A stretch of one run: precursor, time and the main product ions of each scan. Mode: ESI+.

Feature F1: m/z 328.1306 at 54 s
[84.0815 : 14 / 103.0233 : 10 / 107.0484 : 17 / 108.0485 : 10 / 128.0725 : 10 / 129.0722 : 9 / 130.0831 : 33 / 159.0536 : 11 / 172.1104 : 10 / 184.1465 : 12 / 185.0791 : 10 / 192.8857 : 10 / 211.1465 : 16 / 213.1209 : 11 / 221.8967 : 10 / 222.0917 : 100 / 239.0489 : 11 / 278.0001 : 10 / 299.1488 : 10 / 312.0596 : 12 / 326.0210 : 10 / 326.1977 : 29]

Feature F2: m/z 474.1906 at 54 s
[85.0256 : 7 / 95.0470 : 5 / 107.0483 : 6 / 121.0614 : 6 / 129.0558 : 5 / 130.0861 : 14 / 148.0696 : 5 / 158.9982 : 7 / 187.0526 : 5 / 222.0896 : 38 / 223.0847 : 5 / 269.0624 : 5 / 314.0223 : 6 / 325.9050 : 5 / 352.0883 : 6 / 368.1419 : 7 / 394.0891 : 5 / 414.1052 : 5 / 424.7463 : 7 / 426.1094 : 5 / 471.1670 : 6 / 474.1878 : 100]

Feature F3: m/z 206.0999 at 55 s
[118.0665 : 14 / 132.0802 : 4 / 142.0649 : 5 / 143.0728 : 5 / 144.0794 : 9 / 146.0607 : 33 / 147.0625 : 4 / 159.0901 : 11 / 170.0620 : 4 / 188.0707 : 100 / 189.0728 : 11 / 206.1015 : 4]

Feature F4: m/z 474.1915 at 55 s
[107.0472 : 62 / 108.0551 : 8 / 123.1130 : 9 / 129.0582 : 15 / 139.0872 : 8 / 159.0072 : 8 / 168.0694 : 7 / 172.0975 : 7 / 222.0905 : 69 / 224.1094 : 10 / 230.1093 : 9 / 243.0478 : 8 / 273.0582 : 7 / 293.9878 : 7 / 316.1876 : 7 / 342.6702 : 11 / 347.0292 : 9 / 368.1552 : 11 / 374.0327 : 11 / 421.9806 : 8 / 446.0682 : 10 / 474.1897 : 100]

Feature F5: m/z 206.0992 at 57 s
[118.0655 : 11 / 130.0624 : 3 / 132.0802 : 4 / 143.0730 : 3 / 144.0797 : 13 / 146.0601 : 48 / 147.0639 : 4 / 159.0929 : 7 / 170.0598 : 8 / 188.0703 : 100 / 189.0737 : 9]

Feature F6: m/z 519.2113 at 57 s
[126.0508 : 7 / 146.0610 : 17 / 175.0137 : 12 / 186.1209 : 7 / 187.9781 : 7 / 188.0322 : 10 / 188.0726 : 59 / 189.0748 : 7 / 205.0981 : 100 / 293.9893 : 11 / 294.2275 : 9 / 311.1844 : 8 / 337.1035 : 7 / 364.9895 : 7 / 369.9067 : 9 / 384.0738 : 8 / 403.0483 : 12 / 417.1864 : 7 / 435.8292 : 7 / 447.3951 : 11 / 482.9337 : 11 / 487.0558 : 9]

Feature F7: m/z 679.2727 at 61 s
[151.0386 : 8 / 200.9720 : 7 / 228.0228 : 12 / 243.1968 : 7 / 269.9372 : 8 / 337.0636 : 8 / 337.1048 : 84 / 338.1048 : 16 / 343.1927 : 8 / 365.1387 : 100 / 366.1382 : 42 / 366.2363 : 7 / 368.1465 : 11 / 408.9090 : 12 / 460.0049 : 8 / 493.1220 : 10 / 532.2695 : 14 / 554.8426 : 8 / 557.1221 : 9 / 562.0233 : 9 / 622.0459 : 10 / 658.2375 : 8]

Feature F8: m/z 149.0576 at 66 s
[77.0256 : 1 / 78.0368 : 1 / 80.9934 : 2 / 84.9620 : 2 / 95.0482 : 1 / 95.0840 : 1 / 105.0332 : 12 / 108.0433 : 2 / 113.9413 : 2 / 116.0000 : 1 / 120.0798 : 2 / 126.9984 : 2 / 130.0081 : 1 / 130.0407 : 1 / 134.9515 : 2 / 137.1788 : 2 / 145.0133 : 2 / 149.0587 : 100]

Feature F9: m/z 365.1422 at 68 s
[125.0600 : 67 / 145.0467 : 48 / 166.1201 : 52 / 168.0335 : 52 / 177.0187 : 65 / 186.9271 : 37 / 189.0132 : 100 / 217.0834 : 41 / 233.0363 : 44 / 243.0889 : 41 / 258.0352 : 44 / 263.0766 : 39 / 268.1011 : 80 / 299.0712 : 59 / 304.1169 : 70 / 317.1220 : 67 / 337.2080 : 54 / 363.1396 : 50]

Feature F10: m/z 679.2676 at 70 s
[174.0320 : 8 / 270.0431 : 7 / 330.8402 : 8 / 334.9542 : 7 / 337.1077 : 61 / 338.0913 : 15 / 339.0980 : 10 / 365.1348 : 100 / 365.9247 : 8 / 366.1359 : 35 / 367.1249 : 14 / 382.8822 : 10 / 401.1770 : 7 / 410.9480 : 7 / 413.9842 : 7 / 446.8130 : 9 / 458.9826 : 9 / 475.4546 : 9 / 479.9719 : 8 / 551.8293 : 9 / 622.0352 : 11 / 642.2048 : 9]

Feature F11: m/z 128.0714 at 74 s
[94.0205 : 37 / 100.0760 : 32 / 108.0438 : 23 / 109.0279 : 28 / 115.0321 : 39 / 118.0335 : 31 / 118.9629 : 24 / 128.0695 : 100]

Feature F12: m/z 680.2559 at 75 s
[212.0306 : 7 / 239.9976 : 7 / 245.0036 : 8 / 337.0621 : 11 / 337.1047 : 28 / 338.1038 : 7 / 365.1340 : 100 / 366.1418 : 12 / 381.4214 : 6 / 393.4347 : 10 / 394.1350 : 6 / 423.0280 : 5 / 448.9624 : 6 / 449.0103 : 6 / 449.1736 : 6 / 467.0250 : 6 / 480.9507 : 5 / 508.0354 : 5 / 522.5349 : 6 / 534.3847 : 8 / 569.5397 : 9 / 572.8530 : 7]

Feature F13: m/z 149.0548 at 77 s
[84.9576 : 8 / 88.0732 : 8 / 102.0820 : 13 / 104.8673 : 21 / 105.0334 : 100 / 106.0285 : 11 / 107.0192 : 11 / 110.9758 : 9 / 122.0655 : 9 / 128.0174 : 8 / 132.0015 : 23]

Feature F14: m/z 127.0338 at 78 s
[84.9573 : 100 / 101.0053 : 24 / 102.9693 : 32 / 109.0217 : 15 / 121.0485 : 20]

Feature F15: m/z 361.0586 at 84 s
[95.0479 : 8 / 105.0327 : 19 / 106.0387 : 13 / 116.0674 : 8 / 152.9647 : 8 / 156.0338 : 12 / 163.0760 : 100 / 164.0776 : 9 / 183.0275 : 8 / 191.0040 : 8 / 200.1183 : 8 / 206.0180 : 8 / 245.0265 : 11 / 247.0279 : 9 / 281.1217 : 12 / 298.0674 : 9 / 299.0772 : 12 / 325.3753 : 9 / 333.0697 : 11 / 341.2754 : 10 / 352.1862 : 9 / 356.9867 : 8]

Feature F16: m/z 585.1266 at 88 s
[203.0020 : 13 / 210.9973 : 8 / 221.0108 : 31 / 239.0223 : 40 / 257.0340 : 100 / 258.0381 : 7 / 262.9280 : 7 / 285.0120 : 8 / 300.0172 : 7 / 321.0442 : 12 / 376.0382 : 9 / 399.4931 : 7 / 401.0688 : 7 / 402.0494 : 8 / 403.0715 : 59 / 403.9773 : 9 / 404.0716 : 13 / 405.0795 : 17 / 419.9542 : 11 / 421.0768 : 50 / 422.0737 : 16 / 483.9864 : 9]

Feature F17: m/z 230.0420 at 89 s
[109.0637 : 7 / 149.0679 : 5 / 155.0933 : 6 / 159.0876 : 8 / 162.0912 : 10 / 183.0162 : 9 / 185.0262 : 5 / 189.1187 : 6 / 197.0048 : 5 / 217.0210 : 8 / 219.0949 : 8 / 230.0414 : 100]

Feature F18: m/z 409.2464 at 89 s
[101.0745 : 6 / 107.0479 : 7 / 126.0516 : 14 / 190.0493 : 7 / 193.0171 : 8 / 195.1124 : 14 / 215.1397 : 33 / 227.0252 : 8 / 230.0353 : 16 / 236.0368 : 6 / 256.0635 : 6 / 265.0245 : 8 / 267.1167 : 6 / 282.0299 : 6 / 293.9444 : 6 / 297.1048 : 6 / 312.1937 : 26 / 339.2253 : 9 / 354.9626 : 6 / 355.1007 : 6 / 362.3508 : 7 / 409.2432 : 100]

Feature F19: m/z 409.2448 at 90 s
[98.0607 : 23 / 123.0405 : 7 / 126.0567 : 15 / 132.0730 : 7 / 153.1298 : 9 / 162.0583 : 25 / 185.1297 : 7 / 195.1098 : 8 / 201.0815 : 12 / 215.1379 : 37 / 216.1403 : 9 / 228.0751 : 9 / 230.0433 : 26 / 236.0218 : 7 / 245.0469 : 8 / 267.0642 : 8 / 302.0269 : 8 / 312.1895 : 47 / 347.0713 : 10 / 378.9880 : 8 / 407.0961 : 11 / 409.2397 : 100]

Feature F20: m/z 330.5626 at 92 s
[84.0795 : 3 / 116.0688 : 4 / 123.0468 : 4 / 149.0222 : 4 / 149.0605 : 100 / 150.0618 : 4 / 162.0507 : 11 / 165.1227 : 4 / 175.0763 : 3 / 178.0664 : 4 / 181.0307 : 4 / 190.0512 : 6 / 208.0626 : 4 / 229.0565 : 4 / 246.0072 : 4 / 256.0518 : 3 / 282.0268 : 16]

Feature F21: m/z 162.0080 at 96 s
[131.0529 : 18 / 134.0601 : 29 / 140.0202 : 16 / 144.0443 : 100 / 145.0664 : 18]

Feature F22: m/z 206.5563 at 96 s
[105.0347 : 6 / 144.0437 : 7 / 162.0231 : 5 / 162.0542 : 100 / 163.0572 : 3 / 189.1251 : 3 / 190.0526 : 27 / 191.0529 : 4 / 195.0456 : 4]

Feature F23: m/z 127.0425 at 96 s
[84.9596 : 20 / 85.0279 : 4 / 108.0460 : 5 / 109.0264 : 6 / 124.9699 : 4 / 127.0391 : 100]

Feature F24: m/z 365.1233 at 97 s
[97.0235 : 42 / 167.0125 : 52 / 167.0940 : 54 / 176.0370 : 40 / 177.0116 : 50 / 190.9287 : 40 / 195.1137 : 50 / 204.0246 : 68 / 223.0262 : 64 / 229.2265 : 54 / 236.0861 : 62 / 239.0263 : 58 / 264.0706 : 56 / 267.1357 : 42 / 328.0457 : 68 / 334.2620 : 42 / 335.1799 : 46 / 341.8092 : 100 / 350.0989 : 40 / 361.2441 : 40 / 362.0161 : 56 / 363.2608 : 46]

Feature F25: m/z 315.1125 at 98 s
[105.0338 : 10 / 149.0593 : 100 / 150.0629 : 10]

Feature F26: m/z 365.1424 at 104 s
[114.1021 : 68 / 157.0163 : 58 / 173.0816 : 68 / 181.0324 : 45 / 182.9953 : 50 / 187.0287 : 50 / 233.1216 : 100 / 234.0896 : 55 / 263.0692 : 82 / 310.8843 : 66 / 332.3683 : 68 / 341.1800 : 58 / 342.9021 : 66 / 347.3364 : 66 / 357.2271 : 45 / 358.9085 : 53 / 363.2458 : 61]

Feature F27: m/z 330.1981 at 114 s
[82.0646 : 5 / 98.0646 : 6 / 105.0358 : 6 / 107.0504 : 13 / 110.0696 : 5 / 120.0824 : 9 / 130.0775 : 5 / 145.0999 : 6 / 149.0582 : 100 / 150.0707 : 9 / 156.0809 : 5 / 157.0882 : 6 / 163.0602 : 6 / 177.0572 : 6 / 203.0133 : 5 / 210.9887 : 5 / 225.1314 : 6 / 255.0175 : 6 / 265.2908 : 5 / 278.0699 : 6 / 295.1734 : 5 / 315.1272 : 5]

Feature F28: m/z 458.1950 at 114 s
[85.0300 : 3 / 107.0477 : 54 / 108.0524 : 3 / 116.0517 : 6 / 129.0541 : 7 / 130.0866 : 11 / 143.0616 : 12 / 147.1149 : 7 / 189.0692 : 33 / 190.0720 : 7 / 191.0692 : 4 / 206.0684 : 3 / 206.0958 : 77 / 207.0968 : 8 / 253.1058 : 8 / 298.1226 : 3 / 312.1384 : 17 / 316.1292 : 4 / 334.1448 : 5 / 352.1552 : 27 / 353.1552 : 6 / 458.1940 : 100]

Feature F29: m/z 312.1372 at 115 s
[84.0736 : 6 / 102.0927 : 6 / 107.0471 : 29 / 116.0511 : 5 / 120.0785 : 5 / 125.0588 : 6 / 130.0846 : 11 / 143.0646 : 16 / 147.1146 : 7 / 149.0592 : 100 / 155.9857 : 5 / 163.0724 : 5 / 189.0678 : 15 / 190.0719 : 6 / 206.0921 : 31 / 207.0994 : 8 / 227.0222 : 6 / 244.1724 : 5 / 247.2507 : 8 / 278.1120 : 7 / 295.1163 : 8 / 312.1392 : 12]

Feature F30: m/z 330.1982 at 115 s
[98.0630 : 4 / 105.0341 : 8 / 107.0481 : 6 / 128.1027 : 4 / 149.0579 : 100 / 150.0638 : 7 / 155.1645 : 4 / 156.0756 : 12 / 183.1512 : 4 / 211.1447 : 14 / 220.0548 : 5 / 222.0929 : 6 / 225.1297 : 5 / 256.0755 : 4 / 264.2003 : 13 / 274.1524 : 17 / 308.1437 : 6 / 310.9580 : 4 / 311.1923 : 5 / 313.2733 : 4 / 328.1429 : 4 / 330.2006 : 8]

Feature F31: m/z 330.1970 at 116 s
[86.0969 : 15 / 98.0577 : 7 / 105.0356 : 6 / 110.0687 : 5 / 120.0796 : 5 / 126.0579 : 11 / 137.0592 : 5 / 149.0596 : 100 / 156.0778 : 14 / 183.1480 : 7 / 184.1525 : 3 / 211.1467 : 15 / 212.1479 : 6 / 222.0878 : 6 / 225.1238 : 6 / 256.1491 : 4 / 267.0788 : 5 / 274.1645 : 5 / 283.1044 : 4 / 309.0877 : 4 / 312.1875 : 5 / 330.1973 : 4]

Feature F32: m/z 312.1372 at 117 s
[105.0344 : 11 / 118.9412 : 6 / 120.0662 : 4 / 143.0029 : 4 / 143.0667 : 10 / 149.0572 : 100 / 161.0171 : 6 / 177.0229 : 4 / 189.0094 : 6 / 189.0691 : 10 / 206.0848 : 12 / 207.0978 : 7 / 208.0962 : 6 / 225.1264 : 5 / 230.0128 : 4 / 247.0928 : 6 / 253.1382 : 8 / 265.0680 : 8 / 275.1994 : 5 / 277.8378 : 7 / 292.2040 : 6 / 312.1338 : 12]

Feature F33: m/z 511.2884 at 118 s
[130.0821 : 8 / 133.0555 : 7 / 179.0637 : 8 / 203.2185 : 7 / 213.1245 : 10 / 260.1122 : 13 / 267.0599 : 9 / 268.0672 : 7 / 284.9543 : 10 / 296.8539 : 9 / 309.1210 : 10 / 311.1924 : 10 / 340.1208 : 8 / 341.1615 : 8 / 366.1360 : 19 / 437.2014 : 14 / 438.2040 : 8 / 454.2822 : 7 / 480.7514 : 8 / 492.2644 : 9 / 509.2741 : 8 / 511.2882 : 100]

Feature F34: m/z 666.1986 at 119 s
[117.0583 : 3 / 126.0656 : 3 / 298.9926 : 3 / 317.0294 : 3 / 337.0613 : 3 / 337.1054 : 100 / 338.1080 : 17 / 341.0124 : 4 / 395.1663 : 4 / 511.1595 : 3 / 531.3450 : 3 / 604.6153 : 3 / 622.0303 : 15 / 623.0281 : 4 / 627.2153 : 4]

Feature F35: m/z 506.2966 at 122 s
[85.0681 : 8 / 107.0486 : 9 / 112.1119 : 12 / 160.9930 : 7 / 167.1171 : 8 / 195.1178 : 14 / 215.1351 : 16 / 218.1336 : 7 / 256.0273 : 9 / 259.0151 : 8 / 275.9890 : 7 / 280.1348 : 7 / 281.0661 : 8 / 292.7586 : 9 / 312.1876 : 8 / 373.9746 : 7 / 409.2518 : 12 / 410.9449 : 8 / 487.2643 : 8 / 497.6057 : 10 / 503.7104 : 8 / 506.2947 : 100]

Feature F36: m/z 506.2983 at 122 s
[97.0285 : 8 / 107.0511 : 13 / 155.9940 : 8 / 183.0481 : 8 / 195.1074 : 9 / 213.1160 : 8 / 215.1378 : 18 / 220.1077 : 8 / 265.1270 : 8 / 311.0567 : 8 / 312.1901 : 35 / 339.1557 : 9 / 346.1443 : 10 / 377.1328 : 8 / 388.9742 : 8 / 389.0872 : 8 / 409.2446 : 36 / 410.2413 : 16 / 418.5113 : 9 / 433.1235 : 11 / 503.1154 : 8 / 506.2973 : 100]

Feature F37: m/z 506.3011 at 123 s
[101.0691 : 5 / 107.0505 : 12 / 126.0583 : 13 / 147.0482 : 6 / 177.0244 : 5 / 186.0785 : 5 / 195.1208 : 9 / 215.1368 : 11 / 268.8209 : 5 / 302.1371 : 5 / 312.1649 : 6 / 312.1915 : 16 / 337.1034 : 10 / 373.1132 : 6 / 409.2515 : 5 / 410.2369 : 6 / 426.0880 : 6 / 439.8431 : 5 / 441.1116 : 6 / 470.0859 : 6 / 494.2826 : 6 / 506.2941 : 100]

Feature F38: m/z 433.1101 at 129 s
[107.0478 : 100 / 108.0504 : 5 / 116.0718 : 4 / 122.0266 : 13 / 129.0523 : 6 / 137.0581 : 5 / 149.0618 : 5 / 150.0686 : 5 / 159.0445 : 4 / 161.0588 : 5 / 163.9834 : 9 / 181.0096 : 17 / 191.0696 : 11 / 217.0906 : 4 / 235.0922 : 4 / 253.1054 : 6 / 287.0519 : 4 / 310.0398 : 4 / 317.0668 : 4 / 327.0393 : 4 / 327.0688 : 9 / 433.1120 : 30]

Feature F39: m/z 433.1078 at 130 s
[85.0267 : 8 / 86.0313 : 9 / 102.0620 : 9 / 105.0277 : 9 / 107.0493 : 100 / 108.0554 : 9 / 117.0576 : 9 / 122.0263 : 36 / 131.0381 : 7 / 163.9798 : 7 / 177.0565 : 9 / 179.0383 : 13 / 181.0059 : 11 / 253.0988 : 9 / 268.0795 : 15 / 271.0351 : 8 / 299.0623 : 9 / 309.0748 : 7 / 321.0405 : 7 / 327.0691 : 10 / 338.1064 : 7 / 411.1655 : 7]

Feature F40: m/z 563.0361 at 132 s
[156.0101 : 4 / 174.0603 : 4 / 246.7969 : 4 / 265.0057 : 3 / 291.1881 : 3 / 292.9751 : 5 / 293.0124 : 100 / 294.0204 : 18 / 295.0110 : 9 / 295.1255 : 5 / 308.0172 : 3 / 311.0174 : 12 / 334.0354 : 4 / 337.0986 : 4 / 345.0097 : 3 / 362.4087 : 4 / 366.3896 : 3 / 378.8156 : 3 / 477.1575 : 3 / 489.1740 : 5 / 561.1922 : 8]

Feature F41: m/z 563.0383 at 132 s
[265.0540 : 4 / 271.0308 : 7 / 293.0132 : 100 / 294.0142 : 11 / 295.0125 : 14 / 308.9258 : 3 / 311.0235 : 4 / 334.0427 : 4]

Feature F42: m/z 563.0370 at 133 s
[156.0109 : 4 / 168.9948 : 4 / 197.0177 : 5 / 271.0296 : 9 / 271.9882 : 4 / 280.0084 : 4 / 293.0134 : 100 / 294.0114 : 12 / 295.0118 : 9 / 295.1146 : 7 / 311.0217 : 12 / 326.9880 : 4 / 337.0962 : 7 / 342.0125 : 4 / 345.0029 : 7 / 345.9966 : 5 / 404.7021 : 4 / 406.1435 : 5 / 464.9736 : 4 / 479.5575 : 4 / 496.7289 : 7 / 510.2889 : 4]

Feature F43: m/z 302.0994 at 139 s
[110.9715 : 9 / 114.0525 : 35 / 116.0657 : 15 / 124.9928 : 10 / 129.0560 : 10 / 130.0566 : 15 / 131.0653 : 14 / 132.0822 : 58 / 142.0669 : 17 / 159.0936 : 87 / 160.0912 : 26 / 170.0599 : 32 / 179.0229 : 9 / 183.0890 : 9 / 214.1538 : 9 / 223.0348 : 11 / 254.0491 : 11 / 260.2128 : 9 / 273.0545 : 9 / 285.1223 : 83 / 286.1263 : 31 / 302.1000 : 100]

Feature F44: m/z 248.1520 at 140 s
[84.0786 : 5 / 112.1120 : 10 / 113.0702 : 9 / 118.0833 : 6 / 118.9846 : 5 / 119.0505 : 16 / 129.1402 : 10 / 131.0459 : 7 / 154.0723 : 5 / 155.1167 : 53 / 163.0401 : 5 / 210.0665 : 6 / 211.0742 : 5 / 211.1120 : 7 / 212.1790 : 11 / 225.0905 : 100 / 226.0909 : 17 / 229.2022 : 31 / 230.2016 : 7 / 239.1084 : 5 / 240.1377 : 6 / 248.1526 : 54]

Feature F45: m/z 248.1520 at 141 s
[84.0795 : 10 / 110.8722 : 5 / 112.1118 : 7 / 113.0726 : 5 / 119.0463 : 4 / 120.0530 : 8 / 129.1403 : 7 / 155.1175 : 40 / 178.0771 : 10 / 181.0658 : 4 / 197.1285 : 5 / 207.0798 : 4 / 210.0680 : 13 / 211.0792 : 8 / 225.0898 : 100 / 226.0931 : 16 / 229.2013 : 35 / 229.2705 : 4 / 230.2052 : 13 / 239.1064 : 4 / 240.1381 : 5 / 248.1527 : 78]

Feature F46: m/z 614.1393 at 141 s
[222.1125 : 23 / 224.9060 : 30 / 246.0425 : 35 / 302.0883 : 32 / 307.0616 : 40 / 322.0735 : 31 / 399.1350 : 30 / 429.0486 : 24 / 430.0547 : 24 / 447.0633 : 32 / 454.0696 : 23 / 475.1169 : 28 / 479.0887 : 34 / 497.1015 : 38 / 509.1060 : 43 / 527.1130 : 24 / 581.1255 : 74 / 582.1468 : 26 / 595.1722 : 57 / 599.1378 : 100 / 600.1412 : 56 / 605.1422 : 33]

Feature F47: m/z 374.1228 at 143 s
[85.8725 : 10 / 123.0411 : 66 / 124.0442 : 9 / 149.0584 : 22 / 179.0702 : 15 / 180.0005 : 10 / 183.0318 : 11 / 205.0289 : 11 / 205.0511 : 32 / 225.0620 : 10 / 232.1144 : 10 / 232.1532 : 13 / 235.0268 : 10 / 253.0353 : 12 / 265.0952 : 11 / 289.9927 : 11 / 311.0866 : 18 / 327.0153 : 11 / 339.0829 : 15 / 356.1220 : 9 / 357.0936 : 15 / 374.1243 : 100]

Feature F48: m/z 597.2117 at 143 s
[107.0502 : 26 / 295.0587 : 20 / 307.0598 : 34 / 325.0683 : 76 / 326.0767 : 18 / 337.0681 : 23 / 349.0655 : 22 / 355.0833 : 33 / 361.0645 : 17 / 379.0752 : 32 / 391.0768 : 32 / 409.0927 : 39 / 421.0894 : 23 / 439.1001 : 43 / 457.1148 : 58 / 475.1190 : 28 / 476.1266 : 24 / 541.1401 : 20 / 559.1389 : 36 / 577.1536 : 97 / 595.1678 : 100 / 597.2046 : 25]

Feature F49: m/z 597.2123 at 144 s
[107.0493 : 54 / 171.1500 : 27 / 295.0598 : 22 / 307.0632 : 22 / 309.0732 : 28 / 325.0693 : 55 / 337.0744 : 78 / 345.1088 : 57 / 363.0791 : 27 / 379.0721 : 31 / 391.0791 : 32 / 403.0783 : 45 / 409.0920 : 27 / 421.0877 : 28 / 439.0986 : 39 / 457.1161 : 81 / 475.1099 : 26 / 512.1349 : 28 / 559.1431 : 49 / 577.1537 : 74 / 595.1633 : 93 / 597.2155 : 100]

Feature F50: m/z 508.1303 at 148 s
[83.0488 : 7 / 107.0483 : 100 / 155.1216 : 8 / 161.0586 : 9 / 162.0463 : 8 / 217.0895 : 11 / 229.1507 : 9 / 238.0212 : 19 / 253.1093 : 13 / 254.0119 : 9 / 256.0278 : 18 / 257.0341 : 11 / 337.1024 : 13 / 346.0712 : 19 / 403.0553 : 12 / 440.2056 : 10 / 447.1375 : 8 / 461.8233 : 9 / 490.1126 : 15 / 491.1277 : 12 / 506.2542 : 19 / 508.1293 : 15]

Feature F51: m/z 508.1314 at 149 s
[85.0269 : 7 / 86.0941 : 5 / 107.0478 : 100 / 108.0499 : 8 / 126.0540 : 8 / 129.0539 : 15 / 147.0729 : 8 / 149.0570 : 6 / 161.0593 : 11 / 189.0931 : 10 / 199.0780 : 9 / 238.0269 : 9 / 245.1534 : 6 / 253.1090 : 27 / 256.0290 : 5 / 258.0283 : 9 / 264.0330 : 17 / 317.0574 : 6 / 366.1058 : 6 / 467.9299 : 6 / 490.1257 : 10 / 508.1378 : 28]

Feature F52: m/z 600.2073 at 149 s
[107.0496 : 7 / 123.0456 : 12 / 145.0691 : 5 / 179.0350 : 45 / 180.0355 : 7 / 207.1167 : 5 / 226.1610 : 5 / 227.0113 : 6 / 273.2213 : 5 / 285.0242 : 8 / 285.0752 : 15 / 313.0775 : 13 / 331.0157 : 7 / 331.0806 : 100 / 332.0865 : 23 / 339.0532 : 5 / 433.1344 : 5 / 458.4705 : 6 / 511.6581 : 5 / 597.1329 : 6 / 597.2238 : 10 / 598.3599 : 6]

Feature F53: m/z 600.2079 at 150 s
[121.0732 : 6 / 131.0830 : 6 / 138.0555 : 6 / 179.0323 : 53 / 182.0449 : 6 / 187.1093 : 6 / 191.0620 : 7 / 253.1123 : 6 / 285.0169 : 14 / 285.0759 : 11 / 286.0744 : 8 / 287.0258 : 6 / 313.0678 : 27 / 314.1468 : 6 / 320.6871 : 9 / 325.0670 : 7 / 331.0792 : 100 / 332.0549 : 11 / 332.0829 : 36 / 333.0919 : 12 / 579.1606 : 7 / 597.1981 : 8]

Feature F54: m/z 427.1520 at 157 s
[107.0508 : 93 / 110.0734 : 11 / 116.0701 : 78 / 117.0721 : 12 / 129.0568 : 16 / 149.0614 : 8 / 159.0753 : 8 / 171.0723 : 8 / 175.0274 : 9 / 175.0556 : 61 / 176.0513 : 8 / 187.0534 : 15 / 198.1453 : 9 / 215.1357 : 17 / 274.1506 : 8 / 284.1042 : 10 / 303.0906 : 9 / 318.3383 : 12 / 321.1136 : 24 / 321.1965 : 9 / 420.2492 : 10 / 427.1549 : 100]

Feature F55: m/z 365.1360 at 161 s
[149.0251 : 4 / 153.0188 : 13 / 164.0694 : 4 / 183.1066 : 4 / 187.9931 : 4 / 190.0199 : 4 / 217.1545 : 5 / 224.1271 : 5 / 241.0597 : 4 / 245.0306 : 5 / 250.9863 : 5 / 259.0581 : 4 / 268.9976 : 7 / 287.0062 : 4 / 292.0250 : 4 / 305.0633 : 13 / 329.2323 : 4 / 333.1508 : 5 / 342.0276 : 10 / 342.0534 : 7 / 363.1240 : 5 / 365.1334 : 100]

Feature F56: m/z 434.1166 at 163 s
[165.0161 : 6 / 267.0633 : 8 / 271.0584 : 8 / 283.0595 : 80 / 284.0650 : 30 / 295.0577 : 9 / 309.0714 : 11 / 313.0701 : 100 / 314.0753 : 19 / 323.0921 : 11 / 337.0705 : 48 / 338.0737 : 9 / 349.0699 : 11 / 351.0849 : 7 / 367.0810 : 25 / 379.0848 : 25 / 380.0850 : 8 / 397.0900 : 37 / 398.0940 : 7 / 415.1022 : 60 / 416.1013 : 12 / 434.1185 : 31]

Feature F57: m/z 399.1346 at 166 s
[149.0554 : 44 / 202.0623 : 100 / 204.0692 : 33 / 206.1187 : 36 / 215.0223 : 54 / 220.0720 : 35 / 229.1559 : 65 / 247.9358 : 39 / 262.0701 : 40 / 275.9828 : 35 / 278.9743 : 35 / 286.2382 : 45 / 290.0108 : 33 / 311.1290 : 34 / 313.0657 : 94 / 326.0603 : 42 / 327.0974 : 33 / 337.1079 : 50 / 338.1037 : 54 / 361.0186 : 36 / 383.0804 : 36 / 397.1880 : 55]

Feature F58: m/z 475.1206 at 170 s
[107.0480 : 100 / 108.0507 : 9 / 122.0277 : 16 / 130.0490 : 33 / 147.0625 : 8 / 164.0387 : 41 / 181.0918 : 9 / 189.0782 : 7 / 218.0533 : 7 / 223.0225 : 54 / 225.0187 : 9 / 235.0945 : 7 / 242.1476 : 7 / 256.0971 : 7 / 319.0877 : 11 / 329.0676 : 35 / 364.6982 : 9 / 369.7176 : 7 / 380.0517 : 7 / 402.8268 : 7 / 413.0703 : 10 / 425.7040 : 8]

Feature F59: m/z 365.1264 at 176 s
[101.0701 : 82 / 123.0450 : 73 / 124.0757 : 76 / 168.0371 : 64 / 169.0598 : 60 / 195.0782 : 62 / 214.0604 : 53 / 230.0611 : 58 / 242.9007 : 78 / 247.1446 : 67 / 248.8879 : 84 / 263.0650 : 60 / 295.1512 : 67 / 301.0365 : 58 / 302.1135 : 56 / 305.0024 : 56 / 318.1606 : 64 / 334.1010 : 69 / 334.1378 : 100 / 342.6888 : 78 / 345.0750 : 91 / 363.1503 : 56]

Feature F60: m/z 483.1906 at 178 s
[107.0495 : 65 / 109.0360 : 8 / 126.0653 : 42 / 140.0700 : 10 / 155.0584 : 5 / 172.1093 : 25 / 185.0505 : 15 / 217.0938 : 8 / 231.0927 : 80 / 232.0944 : 16 / 233.0951 : 12 / 291.0950 : 20 / 292.1024 : 6 / 337.1312 : 100 / 338.1082 : 10 / 338.1367 : 17 / 361.8246 : 6 / 377.0847 : 7 / 377.1411 : 6 / 378.1511 : 9 / 445.1812 : 7 / 460.2231 : 6]

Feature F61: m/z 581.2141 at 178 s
[107.0484 : 31 / 130.0397 : 7 / 156.0379 : 11 / 164.0901 : 7 / 169.1006 : 7 / 248.9210 : 7 / 307.1029 : 8 / 307.1461 : 7 / 329.0818 : 7 / 329.1154 : 22 / 331.1081 : 7 / 337.1037 : 16 / 345.1005 : 7 / 356.8867 : 7 / 414.1875 : 8 / 475.1694 : 13 / 482.0977 : 8 / 524.0649 : 7 / 579.2087 : 7 / 579.5426 : 8 / 579.6676 : 9 / 581.2176 : 100]

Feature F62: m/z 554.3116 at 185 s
[81.0343 : 45 / 145.0459 : 43 / 177.0386 : 31 / 212.1281 : 46 / 230.1352 : 54 / 260.1625 : 30 / 264.1143 : 32 / 271.0436 : 64 / 303.0486 : 74 / 309.0340 : 59 / 311.1685 : 47 / 313.1854 : 40 / 351.1733 : 31 / 351.9796 : 33 / 379.0332 : 40 / 457.2199 : 36 / 470.2137 : 45 / 470.2624 : 60 / 471.2627 : 32 / 500.2682 : 100 / 537.3000 : 34 / 554.3039 : 94]

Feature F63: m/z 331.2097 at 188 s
[86.0954 : 5 / 105.0340 : 8 / 120.0818 : 4 / 133.0982 : 4 / 149.0593 : 100 / 150.0581 : 6 / 202.0666 : 3 / 218.9899 : 4 / 277.0641 : 4 / 329.1705 : 4 / 329.1980 : 9 / 331.2068 : 93]

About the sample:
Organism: Homo sapiens
Mass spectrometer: impact
Study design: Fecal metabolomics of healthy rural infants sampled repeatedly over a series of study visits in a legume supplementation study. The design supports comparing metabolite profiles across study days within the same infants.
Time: day 18
Extract: ethanol-water (9:1)
Method: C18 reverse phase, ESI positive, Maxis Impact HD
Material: feces
Clinical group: healthy
Project: Malawi Legume Study
MassIVE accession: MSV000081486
